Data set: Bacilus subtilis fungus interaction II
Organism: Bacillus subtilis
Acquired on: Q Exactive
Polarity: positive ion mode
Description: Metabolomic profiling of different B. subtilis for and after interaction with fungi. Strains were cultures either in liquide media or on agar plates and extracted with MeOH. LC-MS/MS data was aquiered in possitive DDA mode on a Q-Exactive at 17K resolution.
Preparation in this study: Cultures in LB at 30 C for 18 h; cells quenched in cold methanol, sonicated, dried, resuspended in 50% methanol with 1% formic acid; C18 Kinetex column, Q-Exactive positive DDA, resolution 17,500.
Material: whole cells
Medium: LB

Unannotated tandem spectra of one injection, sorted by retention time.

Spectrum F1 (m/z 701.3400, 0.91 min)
strong (>30%): 701.335
medium (5-30%): 317.132 430.218 476.222 573.276 656.314 684.304
weak (<5%): 82.007 140.832 221.806 271.081 363.139 501.233 517.883 527.269

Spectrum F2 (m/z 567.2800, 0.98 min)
strong (>30%): 567.276
medium (5-30%): 380.155 424.181 468.207 523.249
weak (<5%): 191.043 195.074 208.070 224.100 226.081 235.070 252.096 265.092 281.123 283.102 309.118 325.148 327.127 345.120 353.144 371.155 479.225

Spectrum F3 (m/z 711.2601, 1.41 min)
strong (>30%): 139.087 167.081 199.108 227.103 296.124 321.156 344.184 413.203 478.193 595.274
medium (5-30%): 137.055 183.077 185.091 229.119 250.118 278.115 349.152 613.290
weak (<5%): 84.080 121.123

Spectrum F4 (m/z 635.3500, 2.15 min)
strong (>30%): 217.119 314.171
medium (5-30%): 86.097 126.055 183.149 195.113 199.108 211.144 227.103 244.129 296.160 341.182 391.234 419.229 427.255
weak (<5%): 98.060 169.134 617.330

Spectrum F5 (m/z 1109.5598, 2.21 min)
strong (>30%): 217.119 314.171
medium (5-30%): 86.097 183.150 211.144 229.155 296.160 419.230 427.255 617.331 635.342
weak (<5%): 126.055 195.113 199.108 391.236

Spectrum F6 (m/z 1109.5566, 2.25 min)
strong (>30%): 217.119 314.171
medium (5-30%): 86.097 183.150 229.156 296.159 427.258 617.332
weak (<5%): 211.144 341.183 419.229 635.338 1018.920

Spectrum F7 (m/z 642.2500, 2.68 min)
strong (>30%): 642.256
medium (5-30%): 285.121 370.157 398.138 416.160 513.215 527.195 545.204 624.248
weak (<5%): 86.097 183.150 188.069 251.082 269.094 301.082 380.129 382.172 481.180 482.171 499.192 528.178 625.231

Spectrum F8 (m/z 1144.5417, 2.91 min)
strong (>30%): 369.188 1144.539
medium (5-30%): 159.051 484.214 523.260 865.465 1007.518 1029.513
weak (<5%): 157.033 296.100 359.212 381.186 390.864 910.270

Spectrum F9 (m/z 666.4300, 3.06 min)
strong (>30%): 86.097 183.149 229.155 326.207 439.292
medium (5-30%): 126.055 200.139 211.145 228.134
weak (<5%): 116.071 146.997 182.833 211.108 292.243 483.899 563.201 613.007

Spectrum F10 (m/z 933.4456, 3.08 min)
strong (>30%): 933.447
medium (5-30%): 273.118 427.193 501.247 655.325
weak (<5%): 112.961 121.089 147.033 262.014 282.122 296.097 365.193 383.205 409.181 421.184 471.221 680.143 710.606

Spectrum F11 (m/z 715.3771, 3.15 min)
strong (>30%): 534.306 715.380
medium (5-30%): 176.066 183.150 454.242
weak (<5%): 86.097 184.012 211.145 229.156 256.103 326.103 387.421 393.882 485.886

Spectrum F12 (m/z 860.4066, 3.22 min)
strong (>30%): 229.155
medium (5-30%): 148.060 181.097 199.108 209.093 227.104 264.134 282.145 292.130 360.196 439.184 457.192 483.207
weak (<5%): 86.097 104.053 134.071 183.076 230.113 247.129 254.151 501.222 750.983

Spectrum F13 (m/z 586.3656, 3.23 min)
strong (>30%): 183.149 211.145 263.139
medium (5-30%): 86.097 324.228 360.192 586.364
weak (<5%): 229.156 263.167

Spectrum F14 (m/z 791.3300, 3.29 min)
strong (>30%): 160.034 791.335
medium (5-30%): 229.155 305.087 420.151 446.148 626.294
weak (<5%): 82.041 86.096 531.242 745.504 775.793

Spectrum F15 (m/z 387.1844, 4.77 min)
strong (>30%): 105.070
medium (5-30%): 175.015 331.130

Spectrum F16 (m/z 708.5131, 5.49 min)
strong (>30%): 439.203 495.266 551.329 607.392 663.455
medium (5-30%): 327.077 341.269 383.141

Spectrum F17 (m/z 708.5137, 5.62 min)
strong (>30%): 383.141 439.203 495.266 551.329 607.392 663.455
medium (5-30%): 327.078
weak (<5%): 341.269

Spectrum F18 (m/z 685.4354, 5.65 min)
strong (>30%): 86.097 199.180 227.176 685.440
medium (5-30%): 201.123 229.118 328.186 342.204 441.268
weak (<5%): 154.159 183.114 185.165 245.185 253.230 296.196 326.244 395.267 455.285 459.283 526.353

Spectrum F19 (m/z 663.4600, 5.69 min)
strong (>30%): 383.141 439.204 495.266 551.329
medium (5-30%): 327.077 607.389

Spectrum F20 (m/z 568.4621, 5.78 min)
strong (>30%): 311.294 368.353 568.460
medium (5-30%): 81.069 102.090 123.117
weak (<5%): 84.080 284.149 394.369

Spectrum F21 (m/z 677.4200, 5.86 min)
strong (>30%): 617.403 677.424
medium (5-30%): 279.086 393.153 505.278 565.298
weak (<5%): 110.067 122.844 207.101 233.082 297.098 370.901 561.344

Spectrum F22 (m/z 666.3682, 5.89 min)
strong (>30%): 621.313
medium (5-30%): 223.051 281.237 309.010 342.228 433.160 509.186 592.015

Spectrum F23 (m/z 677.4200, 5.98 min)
strong (>30%): 677.424
medium (5-30%): 233.081 237.076 279.086 297.097 617.402
weak (<5%): 173.061 187.075 191.070 196.825 209.081 217.087 219.066 235.096 251.091 255.087 261.074 289.142 353.164 505.276 512.543 561.342

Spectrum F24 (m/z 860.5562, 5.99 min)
strong (>30%): 314.173 860.548
medium (5-30%): 268.169 296.165 324.159 332.185 360.180 800.530
weak (<5%): 157.018 235.924 248.894 300.231

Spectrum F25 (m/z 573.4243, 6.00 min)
strong (>30%): 532.265 573.420
medium (5-30%): 247.106 331.236 461.303
weak (<5%): 107.024 275.815 355.712 431.658 562.780

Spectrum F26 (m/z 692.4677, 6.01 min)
strong (>30%): 551.504 692.460
medium (5-30%): 214.046 307.082 632.442
weak (<5%): 190.902

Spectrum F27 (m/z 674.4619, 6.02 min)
strong (>30%): 294.133 335.219 674.461
medium (5-30%): 171.066 250.144 293.172 312.144 391.282 421.257 477.318
weak (<5%): 208.134 230.118 248.128 266.139 350.196 361.238 417.295 502.314 523.365 533.385 562.327 614.440

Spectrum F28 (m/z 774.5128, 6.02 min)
strong (>30%): 774.513
medium (5-30%): 242.154 243.139 244.170 260.164 270.149 288.159 306.169 316.154 334.165 352.176 430.219 542.345 602.364 654.465 714.492
weak (<5%): 131.050 261.149 298.144 486.283 519.294 658.433

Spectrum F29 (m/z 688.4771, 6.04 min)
strong (>30%): 688.477
medium (5-30%): 244.133 308.149 516.330 628.456
weak (<5%): 168.102 189.128 207.138 216.139 217.123 234.149 249.110 262.143 272.127 280.154 290.139 305.172 404.204 460.267 464.225 572.391 576.350

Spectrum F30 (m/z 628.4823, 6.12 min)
strong (>30%): 225.076 322.165
medium (5-30%): 179.071 207.066 276.159 281.136 299.148 304.154 411.274
weak (<5%): 161.060 434.288

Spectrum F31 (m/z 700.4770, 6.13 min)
strong (>30%): 700.477
medium (5-30%): 228.138 246.149 256.133 274.144 302.139 320.150 528.329 640.455
weak (<5%): 120.966 164.009 173.060 201.128 229.122 261.109 284.128 292.154 317.172 416.206 445.258 559.471 588.351

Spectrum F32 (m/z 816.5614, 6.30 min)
strong (>30%): 816.561
medium (5-30%): 293.171 362.163 756.537
weak (<5%): 100.932 207.022 227.892 232.741 270.148 316.157 433.258 509.191 644.413

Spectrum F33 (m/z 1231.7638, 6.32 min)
strong (>30%): 219.175 1157.695 1231.755
medium (5-30%): 203.140 479.132 524.998 562.428 598.707 1118.615 1156.663 1162.706

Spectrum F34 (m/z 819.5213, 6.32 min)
strong (>30%): 259.096 305.101 323.112 819.520
medium (5-30%): 153.157 213.091 215.107 231.102 241.086 277.107 287.091 293.170 295.118 353.695 405.888 522.474 699.479 759.502
weak (<5%): 103.011

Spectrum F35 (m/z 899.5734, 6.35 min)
strong (>30%): 899.572
medium (5-30%): 645.347 657.344
weak (<5%): 78.043 85.029 193.161 347.094 405.138 450.425 582.840 640.288

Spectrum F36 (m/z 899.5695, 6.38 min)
strong (>30%): 899.571
medium (5-30%): 85.029 645.347 657.344
weak (<5%): 97.028 119.140 240.258 405.138 547.011 617.819 647.121 655.557 815.101 866.474

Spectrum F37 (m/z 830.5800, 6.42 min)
strong (>30%): 830.575
medium (5-30%): 260.165 270.149 288.159 306.169 316.154 334.164 658.427 770.554
weak (<5%): 93.947 135.098 233.153 242.155 352.170 374.160 400.245 400.983 430.131 546.303 598.409 713.091 718.450

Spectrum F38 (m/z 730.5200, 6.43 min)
strong (>30%): 730.523
medium (5-30%): 171.065 294.133 312.144 391.282 477.319 618.397
weak (<5%): 193.086 230.118 248.127 257.100 276.124 305.173 358.017 365.192 417.299 506.275

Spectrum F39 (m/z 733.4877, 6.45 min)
strong (>30%): 279.086 733.487
medium (5-30%): 187.076 189.091 195.003 205.086 207.102 215.070 217.087 233.081 251.092 261.076 297.096 561.339 673.467
weak (<5%): 159.081 235.096 237.075 289.145 353.159 449.214 617.405

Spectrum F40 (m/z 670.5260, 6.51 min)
strong (>30%): 163.076 181.050 209.081 235.060 253.071 309.133
medium (5-30%): 135.025 161.060 181.086 207.066 225.076 317.349 327.146

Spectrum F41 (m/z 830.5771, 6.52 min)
strong (>30%): 830.575
medium (5-30%): 242.155 243.138 260.164 270.150 288.159 316.155 334.165 486.284 598.411 658.428 770.550
weak (<5%): 117.993 260.883 352.177 725.088 791.143

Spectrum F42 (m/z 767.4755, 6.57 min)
strong (>30%): 198.974 767.482
medium (5-30%): 308.147
weak (<5%): 216.986 244.134

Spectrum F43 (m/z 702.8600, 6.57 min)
strong (>30%): 158.964 226.952
medium (5-30%): 90.977 362.926
weak (<5%): 690.382

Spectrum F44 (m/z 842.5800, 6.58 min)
strong (>30%): 842.578
medium (5-30%): 254.154 273.151 282.148 300.160 318.170 328.154 346.165 364.175 610.409 722.535 782.553
weak (<5%): 91.071 91.099 226.159 237.130 272.166 391.300 498.285 694.648 716.116

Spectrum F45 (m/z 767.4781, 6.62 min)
strong (>30%): 198.975 767.482
medium (5-30%): 216.985 308.149
weak (<5%): 176.992

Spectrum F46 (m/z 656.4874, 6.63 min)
strong (>30%): 656.487
medium (5-30%): 320.112 432.237 544.361
weak (<5%): 242.079 258.110 276.120 305.173 370.237 388.246 414.228

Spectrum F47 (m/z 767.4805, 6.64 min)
strong (>30%): 198.974 767.482
medium (5-30%): 308.149
weak (<5%): 216.985

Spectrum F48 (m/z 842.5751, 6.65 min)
strong (>30%): 842.576
medium (5-30%): 254.155 282.148 300.160 318.170 346.166 782.559
weak (<5%): 119.046 247.922 255.136 328.154 364.177 610.411 670.419 773.335

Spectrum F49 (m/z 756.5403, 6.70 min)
strong (>30%): 756.540
medium (5-30%): 228.138 256.134 274.144 320.149 472.267 584.393 696.518
weak (<5%): 173.060 187.076 201.128 229.122 246.149 284.129 292.154 302.139 317.173 320.185 360.142 501.321 532.289 644.414

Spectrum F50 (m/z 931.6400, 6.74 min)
strong (>30%): 259.097 323.113 931.638
medium (5-30%): 88.028 115.151 213.092 231.102 241.086 277.107 287.092 305.102 357.689 361.847 406.657 408.448 418.044 458.659 460.203 472.443 645.547 759.492 871.635

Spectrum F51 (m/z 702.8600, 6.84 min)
strong (>30%): 90.977 158.964 226.952
medium (5-30%): 362.927

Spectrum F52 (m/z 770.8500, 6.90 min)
strong (>30%): 90.977 158.964 226.952
medium (5-30%): 362.927
weak (<5%): 83.951 448.790 466.925 666.910 762.599

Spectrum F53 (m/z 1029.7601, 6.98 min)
strong (>30%): 1029.757
medium (5-30%): 78.056 213.089 241.087 243.100 245.080 259.097 269.078 287.090 333.101 351.109 461.538

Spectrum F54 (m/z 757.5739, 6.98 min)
strong (>30%): 757.573
medium (5-30%): 431.252 432.238 515.385 645.443
weak (<5%): 148.192 301.118 319.129 320.111 358.237 544.362 658.375

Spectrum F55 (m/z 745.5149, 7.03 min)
strong (>30%): 195.003
medium (5-30%): 551.504 633.434
weak (<5%): 81.070 95.086

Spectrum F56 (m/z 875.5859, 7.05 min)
strong (>30%): 259.096 323.112 875.584
medium (5-30%): 213.091 231.102 241.086 277.107 287.093 305.102 643.419 815.560
weak (<5%): 185.097 197.098 225.090 243.101 261.111 265.755 269.081 470.255 533.475 724.001 755.541

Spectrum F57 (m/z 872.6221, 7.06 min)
strong (>30%): 872.622
medium (5-30%): 270.148 288.159 362.160 700.473 812.595
weak (<5%): 156.904 217.887 242.155 243.058 257.028 263.321 316.156 346.698

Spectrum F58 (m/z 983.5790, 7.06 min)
strong (>30%): 915.602
medium (5-30%): 97.065 197.154 364.667 410.084 504.047 532.225 559.968 645.349 695.866 902.530

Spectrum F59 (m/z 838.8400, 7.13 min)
strong (>30%): 158.964 226.952
medium (5-30%): 90.977 362.925 430.915
weak (<5%): 710.295 753.469

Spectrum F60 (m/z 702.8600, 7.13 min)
strong (>30%): 158.964 226.952
medium (5-30%): 90.977 362.926

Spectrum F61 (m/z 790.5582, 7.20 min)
strong (>30%): 790.555
medium (5-30%): 189.092 207.102 233.081 235.096 279.086 297.097 298.100 618.406 678.432 730.529
weak (<5%): 161.097 190.095 205.086 208.105 217.086 218.090 236.100 251.091 261.075 280.091 506.280

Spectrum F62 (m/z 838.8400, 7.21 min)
strong (>30%): 90.977 158.964 226.952
medium (5-30%): 362.927 430.913
weak (<5%): 294.937

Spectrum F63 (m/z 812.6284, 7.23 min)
strong (>30%): 279.085 297.096 353.161
medium (5-30%): 100.979 137.138 189.092 207.102 217.085 233.081 235.097 251.090 261.077 293.283 304.677 483.106 500.968 696.617 715.502
